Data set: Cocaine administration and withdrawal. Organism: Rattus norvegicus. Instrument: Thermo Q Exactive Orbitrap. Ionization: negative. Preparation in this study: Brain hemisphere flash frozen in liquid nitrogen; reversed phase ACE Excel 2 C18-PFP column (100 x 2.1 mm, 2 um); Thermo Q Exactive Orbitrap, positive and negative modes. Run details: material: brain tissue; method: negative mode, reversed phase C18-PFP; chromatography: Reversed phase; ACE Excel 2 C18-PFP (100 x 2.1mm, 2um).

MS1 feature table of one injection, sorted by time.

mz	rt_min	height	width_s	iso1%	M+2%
177.2	5.42	1.9e4	3	-	-
824.2	5.42	1.7e4	4	-	-
157.1	5.42	1.5e4	2	-	-
643.4	5.42	1.4e4	4	-	-
314.8	5.43	3.7e4	2	-	-
875.4	5.43	3.6e4	5	-	-
459.7	5.43	2.9e4	2	-	-
752.6	5.43	2.6e4	2	-	-
653.3	5.43	2.2e4	3	-	-
679.3	5.43	1.7e4	2	-	-
656.9	5.43	1.7e4	3	-	-
556.4	5.43	6.8e3	4	-	-
585.0	5.44	4.0e4	4	-	-
842.3	5.44	3.8e4	4	-	-
895.1	5.44	3.5e4	3	-	-
367.1	5.44	3.5e4	2	-	-
929.1	5.44	3.1e4	1	-	-
507.5	5.44	2.7e4	2	-	-
184.0	5.44	2.7e4	5	-	-
111.1	5.44	2.4e4	2	-	-
415.0	5.44	2.2e4	3	-	-
720.5	5.44	1.8e4	3	-	-
323.3	5.44	1.7e4	2	-	-
205.2	5.44	9.1e3	3	-	-
890.1	5.44	2.9e4	3	43	-
115.1	5.44	1.6e4	6	-	-
201.2	5.44	1.1e4	3	-	-
791.3	5.45	1.9e4	2	-	-
795.1	5.46	1.6e4	3	-	-
628.3	5.46	3.1e4	3	-	-
952.5	5.46	2.9e4	4	-	-
870.8	5.46	2.8e4	4	-	-
848.3	5.46	2.5e4	3	-	-
383.4	5.46	2.0e4	6	-	-
873.5	5.47	4.0e4	2	-	-
343.4	5.47	3.7e4	3	-	-
763.7	5.47	3.4e4	2	-	-
299.2	5.47	3.3e4	3	-	-
359.3	5.47	3.0e4	5	-	-
334.4	5.47	2.8e4	4	-	-
993.1	5.47	2.8e4	4	-	-
738.8	5.47	2.6e4	3	-	-
697.7	5.47	2.5e4	4	-	-
897.1	5.47	2.5e4	2	-	-
729.1	5.47	1.9e4	2	-	-
676.8	5.47	1.5e4	10	-	-
481.3	5.48	4.0e4	3	-	-
602.1	5.48	3.8e4	3	56	-
321.2	5.48	2.6e4	3	-	-
372.5	5.48	2.5e4	3	-	-
449.2	5.48	2.4e4	3	-	-
450.6	5.48	2.4e4	1	-	-
373.4	5.48	2.2e4	3	-	-
396.7	5.48	2.1e4	2	-	-
433.6	5.48	1.8e4	2	-	-
347.4	5.49	4.0e4	5	-	-
667.3	5.49	3.4e4	3	-	-
247.4	5.49	2.4e4	1	-	-
600.7	5.49	1.6e4	2	-	-
731.4	5.49	1.5e4	2	-	-
251.4	5.49	1.2e4	2	-	-
823.2	5.49	6.5e3	3	-	-
635.0	5.50	3.4e4	2	-	-
301.4	5.50	3.1e4	1	-	-
427.1	5.50	3.0e4	2	-	-
683.0	5.50	3.0e4	6	-	-
398.8	5.50	2.3e4	4	-	-
242.2	5.50	1.5e4	2	-	-
341.1	5.50	1.1e4	4	-	-
620.3	5.50	7.7e3	6	-	-
929.9	5.50	2.5e4	6	-	-
892.3	5.50	2.2e4	2	-	-
891.3	5.50	2.1e4	4	-	-
621.2	5.50	2.1e4	2	-	-
522.4	5.50	1.2e4	2	-	-
213.2	5.50	1.2e4	2	-	-
915.0	5.50	1.1e4	2	-	-
291.3	5.50	9.8e3	2	-	-
406.9	5.50	9.5e3	4	-	-
384.7	5.50	8.7e3	2	-	-
631.2	5.50	8.7e3	2	-	-
853.4	5.50	8.3e3	6	-	-
777.4	5.50	8.3e3	3	-	-
624.8	5.50	8.0e3	4	-	-
689.5	5.50	7.6e3	5	-	-
300.4	5.50	7.6e3	4	-	-
796.2	5.50	6.3e3	4	-	-
866.0	5.51	2.5e4	2	-	-
658.9	5.51	2.5e4	4	-	-
539.0	5.51	2.2e4	3	-	-
789.7	5.51	2.1e4	2	-	-
880.7	5.51	1.9e4	3	-	-
888.0	5.51	1.8e4	3	-	-
885.3	5.51	1.2e4	4	-	-
576.0	5.51	9.8e3	3	-	-
838.7	5.51	7.2e3	2	-	-
593.3	5.51	7.2e3	3	-	-
368.4	5.51	7.1e3	4	-	-
951.6	5.52	2.7e4	11	-	-
849.9	5.52	2.4e4	4	-	-
129.0	5.52	1.4e4	3	-	-
221.2	5.52	1.3e4	2	-	-
576.9	5.52	1.3e4	2	-	-
938.4	5.52	1.3e4	4	-	-
888.7	5.52	1.3e4	4	-	-
550.3	5.52	1.2e4	3	-	-
905.7	5.52	1.2e4	4	-	-
782.4	5.52	1.1e4	4	-	-
164.2	5.52	1.1e4	1	-	-
724.4	5.52	8.7e3	2	-	-
577.7	5.52	8.7e3	2	-	-
784.6	5.52	8.7e3	2	-	-
710.9	5.52	7.1e3	3	-	-
453.5	5.52	6.8e3	2	-	-
316.0	5.52	6.3e3	2	-	-
804.6	5.52	6.3e3	2	-	-
856.2	5.52	3.5e4	3	-	-
761.5	5.52	2.9e4	5	-	-
339.3	5.52	2.8e4	2	29	-
654.2	5.52	1.8e4	4	-	-
552.4	5.52	8.3e3	2	-	-
758.5	5.52	8.2e3	2	-	-
254.4	5.53	1.5e4	3	-	-
792.2	5.53	1.4e4	3	-	-
635.7	5.53	1.4e4	2	-	-
237.2	5.53	1.3e4	2	-	-
895.2	5.53	7.7e3	7	-	-
609.3	5.53	6.6e3	4	-	-
811.9	5.53	6.0e3	2	-	-
411.5	5.53	5.9e3	4	-	-
951.1	5.54	1.9e4	4	-	-
603.5	5.54	1.7e4	2	-	-
373.3	5.54	1.4e4	2	-	-
926.1	5.54	1.4e4	2	-	-
682.4	5.54	1.3e4	2	-	-
780.7	5.54	1.3e4	2	-	-
897.8	5.54	1.2e4	4	-	-
862.2	5.54	1.1e4	4	-	-
837.9	5.54	1.1e4	4	-	-
225.2	5.54	1.0e4	4	-	-
956.2	5.54	9.5e3	2	-	-
751.7	5.54	8.7e3	3	-	-
438.5	5.54	6.7e3	3	-	-
677.7	5.54	5.6e3	3	-	-
197.1	5.54	5.5e3	4	-	-
927.1	5.54	3.5e4	2	-	-
870.2	5.54	3.3e4	4	66	-
372.2	5.54	1.8e4	2	-	-
699.5	5.54	1.7e4	4	-	-
227.2	5.54	1.4e4	4	-	-
684.9	5.54	1.4e4	2	-	-
941.4	5.54	1.3e4	6	-	-
931.2	5.54	1.2e4	3	-	-
894.5	5.54	1.0e4	4	72	-
615.5	5.54	9.6e3	4	-	-
978.3	5.54	6.5e3	5	-	-
790.5	5.55	2.7e4	5	62	-
949.4	5.55	1.6e4	3	-	-
650.9	5.55	1.5e4	2	-	-
854.7	5.55	1.5e4	5	-	-
975.1	5.55	7.7e3	4	-	-
465.6	5.55	6.0e3	4	-	-
673.4	5.56	4.0e4	8	-	-
382.2	5.56	2.2e4	2	-	-
647.7	5.56	1.6e4	4	-	-
842.2	5.56	1.5e4	4	-	-
907.7	5.56	1.0e4	3	-	-
161.1	5.56	9.0e3	2	-	-
608.7	5.56	7.6e3	2	-	-
499.4	5.56	6.5e3	4	-	-
151.1	5.56	5.9e3	3	-	-
847.3	5.56	3.7e4	5	-	-
633.1	5.56	2.0e4	8	-	-
599.3	5.56	1.7e4	8	-	-
433.3	5.56	1.7e4	2	-	-
655.4	5.56	1.4e4	6	-	-
629.7	5.56	9.5e3	2	-	-
421.5	5.56	5.8e3	6	-	-
394.6	5.57	3.4e4	3	-	-
866.6	5.57	3.3e4	2	-	-
905.3	5.57	1.9e4	4	44	-
773.6	5.57	1.6e4	2	-	-
974.0	5.57	1.5e4	2	-	-
241.3	5.57	1.4e4	10	-	-
591.8	5.57	1.2e4	5	61	-
830.4	5.57	9.5e3	3	-	-
939.8	5.57	9.5e3	4	-	-
965.1	5.57	7.8e3	4	-	-
643.6	5.57	7.1e3	3	-	-
337.3	5.57	5.6e3	2	-	-
936.5	5.58	3.9e4	2	-	-
950.3	5.58	3.5e4	3	-	-
815.3	5.58	3.3e4	2	-	-
797.4	5.58	3.2e4	2	-	-
916.8	5.58	2.9e4	3	-	-
884.8	5.58	2.9e4	2	-	-
394.2	5.58	2.5e4	4	-	-
953.9	5.58	2.4e4	2	-	-
718.7	5.58	2.3e4	3	-	-
966.5	5.58	2.2e4	2	-	-
400.1	5.58	1.9e4	2	34	-
379.4	5.58	1.8e4	2	-	-
607.8	5.58	1.8e4	2	-	-
750.5	5.58	1.7e4	9	-	-
298.4	5.58	1.5e4	4	-	-
412.4	5.58	1.5e4	2	-	-
667.6	5.58	1.3e4	2	-	-
822.6	5.58	1.3e4	2	-	-
434.4	5.58	1.1e4	4	-	-
626.5	5.58	1.1e4	2	-	-
407.6	5.58	1.0e4	5	-	-
211.1	5.58	9.4e3	1	-	-
596.3	5.58	8.5e3	2	-	-
957.3	5.58	8.0e3	4	-	-
137.1	5.58	6.7e3	6	-	-
650.5	5.58	3.8e4	1	-	-
415.1	5.58	2.8e4	3	-	-
397.0	5.58	2.5e4	4	-	-
764.3	5.58	2.4e4	2	-	-
889.2	5.58	2.4e4	4	-	-
763.5	5.58	2.3e4	2	-	-
865.2	5.58	2.0e4	4	-	-
908.3	5.58	1.7e4	2	-	-
776.5	5.58	1.6e4	2	-	-
722.5	5.58	1.4e4	2	52	-
171.1	5.58	1.2e4	10	-	-
87.0	5.58	1.2e4	2	-	-
410.3	5.58	1.2e4	2	-	-
946.8	5.58	9.3e3	2	-	-
839.2	5.58	8.5e3	2	-	-
109.1	5.58	6.9e3	12	-	-
794.0	5.58	6.2e3	3	-	-
850.5	5.59	3.6e4	4	-	-
651.4	5.59	2.8e4	3	47	-
877.6	5.59	2.8e4	3	-	-
664.0	5.59	2.8e4	4	-	-
359.4	5.59	2.6e4	1	-	-
828.5	5.59	2.5e4	15	-	-
898.5	5.59	2.4e4	3	-	-
184.2	5.59	2.1e4	1	-	-
479.4	5.59	2.0e4	2	-	-
880.0	5.59	1.9e4	3	-	-
872.6	5.59	1.8e4	3	-	-
690.7	5.59	1.7e4	3	-	-
431.4	5.59	1.6e4	4	-	-
720.5	5.59	1.5e4	2	-	-
804.3	5.59	1.4e4	7	-	-
964.2	5.59	1.4e4	3	-	-
389.4	5.59	1.3e4	2	-	-
609.7	5.59	1.3e4	2	-	-
893.4	5.59	1.2e4	3	-	-
430.3	5.59	1.2e4	4	-	-
990.6	5.59	1.0e4	4	-	-
563.8	5.59	9.4e3	3	-	-
462.7	5.59	9.3e3	3	-	-
506.1	5.59	8.6e3	3	-	-
658.7	5.60	3.1e4	11	-	-
518.5	5.60	2.9e4	4	-	-
334.4	5.60	2.7e4	4	-	-
628.5	5.60	2.4e4	3	-	-
993.9	5.60	2.1e4	2	-	-
672.1	5.60	2.0e4	4	-	-
891.4	5.60	1.9e4	2	-	-
587.5	5.60	1.8e4	2	-	-
656.6	5.60	1.5e4	8	-	-
668.8	5.60	1.5e4	4	-	-
836.8	5.60	1.4e4	3	-	-
575.9	5.60	1.2e4	2	-	-
625.2	5.60	1.1e4	3	-	-
165.1	5.60	6.6e3	8	-	-
687.3	5.60	3.1e4	5	-	-
475.4	5.60	2.9e4	1	-	-
460.5	5.60	2.5e4	4	-	-
667.2	5.60	2.5e4	3	-	-
404.4	5.60	2.3e4	2	-	-
931.0	5.60	2.0e4	4	94	-
604.7	5.60	2.0e4	2	-	-
323.1	5.60	1.9e4	4	-	-
769.7	5.60	1.9e4	2	-	-
425.4	5.60	1.6e4	4	-	-
225.3	5.60	1.6e4	5	-	-
664.6	5.60	1.5e4	3	-	-
337.2	5.60	1.5e4	2	-	-
461.3	5.60	1.5e4	3	-	-
369.4	5.60	1.4e4	2	-	-
512.4	5.60	1.4e4	3	-	-
515.1	5.60	1.2e4	3	-	-
524.4	5.60	8.0e3	12	-	-
422.3	5.60	7.6e3	2	-	-
589.5	5.61	3.5e4	2	26	-
728.9	5.61	3.0e4	2	-	-
423.4	5.61	2.7e4	11	39	-
672.8	5.61	2.6e4	2	-	-
199.2	5.61	2.4e4	2	-	-
395.6	5.61	2.4e4	4	-	-
249.2	5.61	2.3e4	2	-	-
731.5	5.61	2.2e4	3	-	-
805.5	5.61	2.0e4	4	-	-
709.3	5.61	1.8e4	3	-	-
405.4	5.61	1.8e4	2	-	-
113.0	5.61	1.7e4	2	-	-
677.5	5.61	1.5e4	3	-	-
995.7	5.61	1.3e4	4	-	-
701.6	5.61	1.0e4	2	-	-
974.7	5.61	8.0e3	2	-	-
641.0	5.61	7.5e3	15	-	-
530.7	5.61	6.1e3	6	-	-
713.1	5.61	5.8e3	5	-	-
564.6	5.62	4.0e4	3	-	-
761.6	5.62	3.0e4	4	21	-
396.4	5.62	2.9e4	6	-	-
630.2	5.62	2.8e4	2	-	-
464.4	5.62	2.4e4	1	-	-
537.2	5.62	2.4e4	2	-	-
795.0	5.62	1.8e4	2	-	-
944.2	5.62	1.6e4	3	-	-
265.3	5.62	1.4e4	3	-	-
720.1	5.62	1.4e4	2	-	-
706.8	5.62	1.4e4	5	-	-
383.5	5.62	1.4e4	3	-	-
605.4	5.62	1.2e4	3	-	-
384.3	5.62	1.2e4	2	-	-
505.4	5.62	1.2e4	2	-	-
487.3	5.62	1.0e4	3	-	-
609.2	5.62	9.3e3	2	-	-
341.2	5.62	8.8e3	2	-	-
591.5	5.62	2.8e4	3	-	-
452.4	5.62	2.2e4	2	-	-
806.1	5.62	2.1e4	3	-	-
797.6	5.62	2.0e4	5	-	-
671.3	5.62	1.6e4	2	-	-
231.3	5.62	1.6e4	3	-	-
803.8	5.62	1.5e4	4	-	-
886.5	5.62	1.4e4	3	-	-
304.3	5.62	1.2e4	5	-	-
642.7	5.62	1.1e4	2	-	-
469.3	5.62	9.9e3	2	-	-
606.9	5.62	8.8e3	3	-	-
744.8	5.62	7.4e3	4	-	-
742.6	5.62	6.6e3	2	-	-
814.3	5.63	3.2e4	12	-	-
904.4	5.63	2.7e4	6	-	-
697.4	5.63	2.6e4	7	-	-
352.6	5.63	1.0e4	3	-	-
782.2	5.63	1.0e4	3	-	-
948.2	5.63	8.7e3	3	-	-
375.2	5.63	8.3e3	4	-	-
187.3	5.63	6.5e3	3	-	-
401.2	5.63	6.4e3	2	-	-
578.1	5.64	3.7e4	2	40	-
592.2	5.64	3.5e4	4	-	-
398.4	5.64	2.0e4	7	-	-
682.5	5.64	2.0e4	5	-	-
678.1	5.64	8.7e3	5	-	-
584.3	5.64	8.5e3	5	-	-
594.3	5.64	7.0e3	4	-	-
264.2	5.64	6.5e3	7	-	-
950.6	5.64	2.6e4	4	-	-
799.1	5.64	1.3e4	7	-	-
670.7	5.64	1.2e4	2	-	-
855.6	5.64	1.2e4	10	-	-
369.5	5.64	9.6e3	2	-	-
623.6	5.64	9.5e3	2	-	-
879.9	5.64	8.6e3	9	-	-
827.5	5.64	8.1e3	3	-	-
205.0	5.64	7.1e3	3	-	-
784.4	5.65	3.6e4	6	54	-
359.3	5.65	3.1e4	3	27	-
941.8	5.65	2.2e4	3	-	-
851.2	5.65	2.1e4	4	-	-
673.6	5.65	2.0e4	12	-	-
627.3	5.65	1.5e4	5	-	-
650.8	5.65	1.2e4	6	-	-
623.0	5.65	8.0e3	5	-	-
357.2	5.65	7.7e3	2	-	-
793.4	5.65	7.2e3	2	-	-
371.3	5.65	6.6e3	4	-	-
462.2	5.65	6.4e3	2	-	-
693.3	5.65	6.3e3	6	-	-
777.5	5.65	6.2e3	8	-	-
887.7	5.65	5.7e3	4	-	-
392.5	5.66	2.3e4	6	-	-
803.3	5.66	1.1e4	5	-	-
952.7	5.66	1.0e4	2	59	-
455.4	5.66	8.6e3	3	-	-
993.0	5.66	8.6e3	4	-	-
710.2	5.66	7.1e3	2	-	-
343.2	5.66	6.9e3	3	-	-
257.3	5.66	3.6e4	2	-	-
295.3	5.66	3.6e4	2	-	-
798.0	5.66	3.0e4	12	-	-
348.6	5.66	1.1e4	2	-	-
988.3	5.66	9.0e3	4	-	-
456.4	5.66	7.8e3	4	-	-
955.7	5.66	7.2e3	3	-	-
379.3	5.66	7.0e3	4	-	-
349.5	5.66	6.7e3	5	-	-
787.3	5.66	6.6e3	3	-	-
669.6	5.66	6.2e3	3	-	-
219.2	5.67	2.6e4	3	-	-
